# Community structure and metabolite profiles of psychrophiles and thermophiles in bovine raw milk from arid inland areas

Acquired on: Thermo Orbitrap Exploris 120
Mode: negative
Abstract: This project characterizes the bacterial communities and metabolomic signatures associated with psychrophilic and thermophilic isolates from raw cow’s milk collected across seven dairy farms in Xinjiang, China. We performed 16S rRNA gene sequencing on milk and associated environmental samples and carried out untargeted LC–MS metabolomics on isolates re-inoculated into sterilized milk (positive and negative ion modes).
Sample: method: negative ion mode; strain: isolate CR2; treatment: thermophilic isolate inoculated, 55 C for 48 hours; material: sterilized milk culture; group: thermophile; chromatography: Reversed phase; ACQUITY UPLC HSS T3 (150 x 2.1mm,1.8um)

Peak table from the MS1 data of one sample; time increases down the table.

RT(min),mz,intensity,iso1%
4.93,791.3369,9.1e4,42
4.93,345.1844,8.3e4,-
4.93,665.1089,4.6e4,-
4.93,374.2557,4.6e4,-
4.93,347.1815,2.6e4,-
4.93,667.1101,1.9e4,-
4.93,303.0044,1.8e4,-
4.93,236.1058,1.7e4,-
4.94,117.9290,2.7e5,-
4.94,362.0524,8.2e4,-
4.94,118.9272,7.8e4,-
4.94,316.0180,6.7e4,-
4.94,355.1194,5.8e4,-
4.94,372.2035,3.6e4,-
4.94,473.1097,2.7e4,-
4.94,134.0476,2.6e4,-
4.94,394.8685,2.2e4,-
4.94,437.2100,1.8e4,-
4.94,334.0512,1.8e4,-
4.94,284.2684,1.7e4,-
4.94,587.1787,1.5e5,32
4.94,277.1452,8.1e4,-
4.94,177.9035,5.6e4,-
4.94,416.9928,5.5e4,26
4.94,284.0322,2.6e4,-
4.95,513.0504,4.2e4,-
4.95,546.3422,4.0e4,-
4.95,645.3401,3.6e4,-
4.95,291.1974,2.3e4,-
4.95,346.1879,2.1e4,-
4.95,629.1583,2.0e4,-
4.95,195.9128,1.7e4,-
4.95,271.0619,2.6e5,15
4.95,609.3885,4.6e4,42
4.95,339.0405,3.5e4,-
4.95,529.0671,3.5e4,-
4.95,303.2338,2.4e4,-
4.95,582.3189,2.3e4,-
4.95,428.2218,2.1e4,-
4.95,462.0994,1.8e4,-
4.96,100.9339,2.8e5,-
4.96,593.1394,4.9e4,-
4.96,399.0553,3.6e4,-
4.96,392.2451,2.5e4,-
4.96,704.2080,2.0e4,-
4.96,357.0411,2.1e5,28
4.96,537.1782,4.4e4,-
4.96,607.0287,3.9e4,-
4.96,165.0562,3.9e4,-
4.96,549.1781,2.8e4,-
4.96,831.6623,1.8e4,-
4.97,314.9397,2.5e5,17
4.97,507.1031,8.7e4,25
4.97,294.8318,8.4e4,-
4.97,318.9335,7.0e4,17
4.97,545.1218,4.1e4,-
4.97,524.1293,3.9e4,-
4.97,570.0984,3.0e4,-
4.97,348.9717,2.2e4,-
4.97,253.1815,2.0e4,-
4.97,659.2186,6.3e4,48
4.97,945.1938,4.9e4,-
4.97,559.1032,3.5e4,-
4.97,642.0644,2.5e4,-
4.97,276.9324,1.9e4,-
4.98,741.1782,5.8e4,50
4.98,641.0622,3.7e4,-
4.98,251.1659,3.3e4,-
4.98,115.0404,2.5e4,-
4.98,623.2417,1.9e5,39
4.98,523.1260,1.2e5,-
4.98,863.2345,8.8e4,45
4.98,586.1221,4.4e4,29
4.98,686.2376,3.7e4,-
4.98,269.0826,2.9e4,-
4.98,763.2260,1.9e4,-
4.98,569.1327,1.8e4,-
4.99,827.2579,2.9e5,44
4.99,890.2538,4.2e4,52
4.99,305.1767,3.3e4,-
4.99,946.1968,3.2e4,-
5.00,479.1127,6.2e4,33
5.00,507.1318,5.6e4,29
5.00,506.1319,5.5e4,-
5.00,333.2080,3.7e4,-
5.00,257.0462,6.8e4,-
5.00,297.1631,2.7e4,-
5.00,355.1951,2.7e4,-
5.00,391.0835,2.0e4,-
5.00,130.9840,1.8e4,-
5.01,415.0467,4.1e4,-
5.01,523.2573,3.7e4,44
5.01,857.2683,1.2e5,47
5.01,893.2456,2.5e4,50
5.02,388.9200,6.8e4,-
5.02,297.2080,4.7e4,-
5.02,386.9230,4.7e4,-
5.02,325.2030,4.0e4,-
5.02,390.9167,3.6e4,-
5.02,471.0404,1.8e4,-
5.03,152.0357,1.6e5,11
5.03,779.1481,6.7e4,34
5.03,306.9078,2.6e4,-
5.03,620.1916,2.5e4,40
5.03,354.8914,4.8e4,-
5.03,288.0672,2.5e4,-
5.04,523.1624,2.3e4,-
5.04,494.9708,2.3e4,-
5.04,827.7598,2.3e4,-
5.04,304.9117,2.0e4,-
5.04,385.0937,2.1e4,-
5.04,887.2787,2.0e4,-
5.05,291.1609,5.0e4,-
5.05,313.2393,2.8e5,18
5.05,385.0363,2.3e4,-
5.05,842.2630,2.3e4,101
5.05,299.2235,2.2e4,-
5.05,215.8773,1.9e4,-
5.05,194.9179,1.9e4,-
5.06,382.1334,4.2e4,-
5.06,341.1797,2.7e4,-
5.06,324.0237,2.5e4,-
5.06,693.1698,1.9e4,-
5.07,282.2081,2.6e5,17
5.07,161.0362,3.4e4,-
5.07,359.1407,2.0e4,-
5.07,130.0877,9.7e4,-
5.07,257.0351,2.0e4,-
5.08,363.0522,4.5e4,-
5.08,277.1452,1.9e5,17
5.08,249.1502,1.3e5,20
5.08,255.0667,5.4e4,-
5.08,353.2341,2.3e4,-
5.08,729.2571,2.2e4,-
5.09,263.1659,1.4e5,20
5.09,609.1349,6.6e4,25
5.09,657.1523,4.5e4,-
5.09,243.1971,2.5e4,-
5.09,117.9290,2.3e5,-
5.09,437.1962,6.4e4,-
5.09,347.2002,4.7e4,-
5.09,293.2129,2.0e4,-
5.09,242.0464,1.8e4,-
5.10,877.3739,5.7e4,45
5.10,255.1972,1.8e4,-
5.10,333.0624,1.8e4,-
5.10,121.9999,1.7e4,-
5.10,431.3387,1.7e5,28
5.10,531.2644,2.0e4,-
5.11,493.1154,9.7e4,27
5.11,288.0674,6.9e4,30
5.11,606.3639,2.6e4,-
5.11,313.0363,2.3e4,-
5.11,406.0034,2.1e4,-
5.11,979.1845,2.1e4,-
5.11,861.2478,7.3e4,38
5.11,623.3534,2.2e4,-
5.11,179.0353,1.7e4,-
5.11,598.3335,2.0e4,-
5.12,549.1416,2.7e4,-
5.12,399.0516,1.3e5,25
5.12,571.1148,8.2e4,-
5.12,560.3579,5.5e4,42
5.12,843.1605,4.7e4,-
5.12,333.2079,3.6e4,-
5.12,671.0406,3.0e4,-
5.13,549.0842,4.2e4,-
5.13,634.1111,2.4e4,-
5.13,235.9540,2.1e4,-
5.13,376.2499,2.1e4,-
5.13,478.9592,1.9e4,-
5.13,379.2127,1.8e4,-
5.13,596.3352,5.3e4,34
5.13,146.9939,1.8e4,-
5.14,678.2948,2.3e4,-
5.14,270.9769,1.9e4,-
5.14,393.1018,2.0e4,-
5.14,238.8923,2.0e4,-
5.15,623.4046,4.7e4,41
5.15,345.1843,3.4e4,-
5.15,779.1480,2.5e4,-
5.15,283.1379,1.9e4,-
5.15,195.1395,1.8e5,14
5.15,317.1402,5.3e4,-
5.15,437.2099,2.5e4,-
5.16,259.1669,4.0e4,-
5.16,531.3332,2.2e4,-
5.16,341.1797,2.0e4,-
5.16,168.1398,1.9e4,-
5.16,256.0766,1.9e4,-
5.16,507.1305,2.9e4,-
5.16,474.2633,2.8e4,-
5.16,441.2102,2.1e4,-
5.17,443.1977,2.3e4,-
5.17,463.1032,2.2e4,-
5.17,289.1817,2.0e4,-
5.17,146.9663,1.8e4,-
5.17,623.2619,1.7e4,-
5.17,117.9290,2.4e5,-
5.17,172.0408,2.0e4,-
5.17,450.9889,2.0e4,-
5.17,745.2161,1.9e4,-
5.17,291.1972,1.9e4,-
5.18,319.1095,9.4e4,19
5.18,427.0471,3.0e4,-
5.18,594.3086,2.9e4,-
5.18,267.1973,2.6e4,-
5.18,212.0568,2.5e4,-
5.18,604.3372,2.4e4,-
5.19,558.3287,3.4e4,-
5.19,116.9343,1.9e4,-
5.19,453.1925,1.8e4,-
5.19,676.2681,1.7e4,-
5.19,613.1580,4.9e4,31
5.19,427.2030,2.0e4,-
5.19,497.0290,1.9e4,-
5.19,657.0937,1.9e4,-
5.19,279.1971,1.7e4,-
5.20,630.1483,1.7e5,36
5.20,685.0887,1.3e5,44
5.20,603.1295,1.1e5,35
5.20,721.1652,4.9e4,37
5.20,539.1574,4.3e4,-
5.20,505.0575,3.5e4,-
5.20,654.3130,2.9e4,-
5.20,374.2555,2.4e4,-
5.20,602.1531,2.1e4,-
5.20,323.2236,2.0e4,-
5.20,299.0990,1.8e4,-
5.20,339.2182,1.9e4,-
5.20,773.0726,1.9e4,-
5.21,673.1475,9.5e4,22
5.21,544.9675,3.6e4,-
5.21,213.0960,3.8e4,-
5.21,825.2418,3.6e4,-
5.21,355.1591,2.9e4,-
5.21,430.1964,2.0e4,-
5.22,907.1730,3.4e4,-
5.22,619.4225,3.3e4,-
5.22,460.2715,2.4e4,-
5.22,459.0458,1.8e4,-
5.22,286.9869,1.8e4,-
5.22,241.1814,2.6e4,-
5.22,267.0665,1.8e4,-
5.23,554.9986,2.4e4,-
5.23,435.1944,2.0e4,-
5.23,305.0826,2.9e5,20
5.23,341.2338,1.3e5,29
5.23,687.3867,4.3e4,43
5.23,826.2459,2.1e4,-
5.24,137.0247,4.8e4,-
5.24,345.1330,2.3e4,-
5.24,367.1225,2.2e4,-
5.24,330.9198,2.0e4,-
5.24,307.1922,1.7e5,21
5.24,571.1147,3.2e4,-
5.24,592.2954,2.5e4,-
5.24,372.1524,2.1e4,-
5.24,115.0040,1.8e4,-
5.25,505.2815,4.3e4,-
5.25,321.2206,3.4e4,-
5.25,459.3124,1.9e4,-
5.25,371.0569,1.7e4,-
5.25,673.3714,4.7e4,45
5.25,487.2705,2.7e4,-
5.25,454.0523,1.9e4,-
5.26,307.1593,8.9e4,-
5.26,305.1765,4.0e4,-
5.26,427.0331,2.6e4,-
5.26,314.2426,5.0e4,-
5.26,500.0566,3.7e4,-
5.26,127.8977,2.1e4,-
5.27,437.1967,4.5e4,-
5.27,698.1240,2.9e4,-
5.27,401.1976,2.8e4,-
5.27,821.1955,2.3e4,-
5.27,635.1275,8.1e4,-
5.27,135.9713,8.0e4,-
5.28,612.2626,1.1e5,-
5.28,963.4102,4.1e4,56
5.28,417.1824,2.5e4,-
5.28,487.0677,2.4e4,-
5.28,394.0598,2.3e4,-
5.28,735.0534,2.1e4,-
5.28,313.2392,1.9e5,-
5.28,166.0513,1.2e5,-
5.28,473.0389,1.2e5,43
5.28,345.1843,1.2e5,29
5.28,615.1886,6.8e4,33
5.28,409.1333,6.6e4,28
5.28,257.1765,5.0e4,-
5.28,357.1016,4.6e4,-
5.28,229.1813,4.6e4,-
5.28,495.2795,4.1e4,-
5.28,478.0214,3.3e4,-
5.28,183.1757,2.8e4,-
5.28,467.1261,2.6e4,-
5.28,413.1248,2.0e4,-
5.28,384.3572,1.8e4,-
5.29,530.3032,1.4e5,-
5.29,533.0061,5.3e4,-
5.29,372.2035,5.2e4,-
5.29,459.0092,5.1e4,46
5.29,387.2872,4.8e4,-
5.29,572.3467,3.8e4,-
5.29,163.8407,3.5e4,-
5.29,343.1687,3.3e4,-
5.29,476.0368,2.9e4,-
5.29,534.1396,2.4e4,-
5.29,256.2368,2.3e4,-
5.29,404.1053,2.3e4,-
5.29,598.2910,2.2e4,-
5.29,657.0131,2.0e4,-
5.29,185.1914,2.0e4,-
5.29,663.3907,1.9e4,-
5.29,112.0520,1.8e4,-
5.29,355.2246,1.7e4,-
5.29,112.9553,3.8e4,-
5.29,535.0035,2.9e4,-
5.29,244.9859,2.7e4,-
5.29,564.3323,2.3e4,-
5.29,155.0103,1.9e4,-
5.29,527.1816,1.9e4,-
5.29,610.3503,1.1e5,29
5.29,574.3738,9.4e4,39
5.29,608.3213,7.9e4,30
5.29,785.1773,6.7e4,40
5.29,620.3794,4.9e4,-
5.29,455.1723,4.4e4,-
5.29,480.3102,4.3e4,-
5.29,971.1847,2.9e4,-
5.29,215.0517,2.6e4,-
5.29,407.2479,2.6e4,-
5.29,456.2081,2.0e4,-
5.29,314.8962,1.8e4,-
5.29,483.0680,1.8e4,-
5.29,677.3706,1.8e4,-
5.30,272.9714,2.7e5,-
5.30,692.3095,4.3e4,-
5.30,422.1699,3.7e4,-
5.30,637.3697,2.9e4,-
5.30,543.3405,2.2e4,-
5.30,459.0454,2.1e4,-
5.30,544.1040,3.2e4,-
5.30,382.0363,2.2e4,-
5.30,452.9093,2.0e4,-
5.30,450.9124,2.0e4,-
5.30,270.9768,1.7e4,-
5.31,557.3221,6.3e4,33
5.31,533.3497,5.2e4,-
5.31,613.2655,4.7e4,-
5.31,404.1877,2.3e4,-
5.31,537.9888,2.1e4,-
5.31,143.0354,2.0e4,-
5.31,737.1601,1.1e5,32
5.31,213.8802,4.5e4,-
5.31,837.0840,2.5e4,-
5.31,414.2011,2.0e4,-
5.31,391.2134,2.0e4,-
5.31,166.0230,1.7e4,-
5.32,316.8908,2.2e5,-
5.32,351.0348,8.7e4,25
5.32,505.2586,7.3e4,30
5.32,475.0362,6.8e4,-
5.32,303.1145,4.7e4,-
5.32,298.0476,4.1e4,-
5.32,315.0582,3.9e4,-
5.32,907.1732,3.6e4,-
5.32,283.1920,3.2e4,-
5.32,507.2790,2.5e4,-
5.32,299.0447,2.2e4,-
5.32,527.1139,2.0e4,-
5.32,671.4674,2.0e4,-
5.32,617.1104,6.3e4,-
5.32,318.8883,2.6e4,-
5.32,212.1044,2.3e4,-
5.32,385.2026,1.8e4,-
5.33,542.3380,1.3e5,-
5.33,291.1972,7.1e4,-
5.33,315.8946,6.1e4,-
5.33,696.3754,3.0e4,-
5.33,580.2731,3.0e4,-
5.33,179.9893,2.4e4,-
5.33,777.2699,2.3e4,-
5.33,241.1814,2.3e4,-
5.33,509.1714,2.0e4,-
5.33,329.1532,1.9e4,-
5.33,625.2407,2.3e5,42
5.33,277.1815,1.8e5,23
5.33,365.0737,9.3e4,30
5.33,531.3065,4.3e4,-
5.33,437.2098,3.6e4,-
5.33,350.1258,3.1e4,-
5.33,565.1370,2.7e4,-
5.33,590.3500,2.6e4,-
5.33,396.1093,1.9e4,-
5.33,175.0501,1.7e4,-
5.34,745.2653,1.4e5,43
5.34,328.1692,1.4e5,19
5.34,421.1666,1.3e5,-
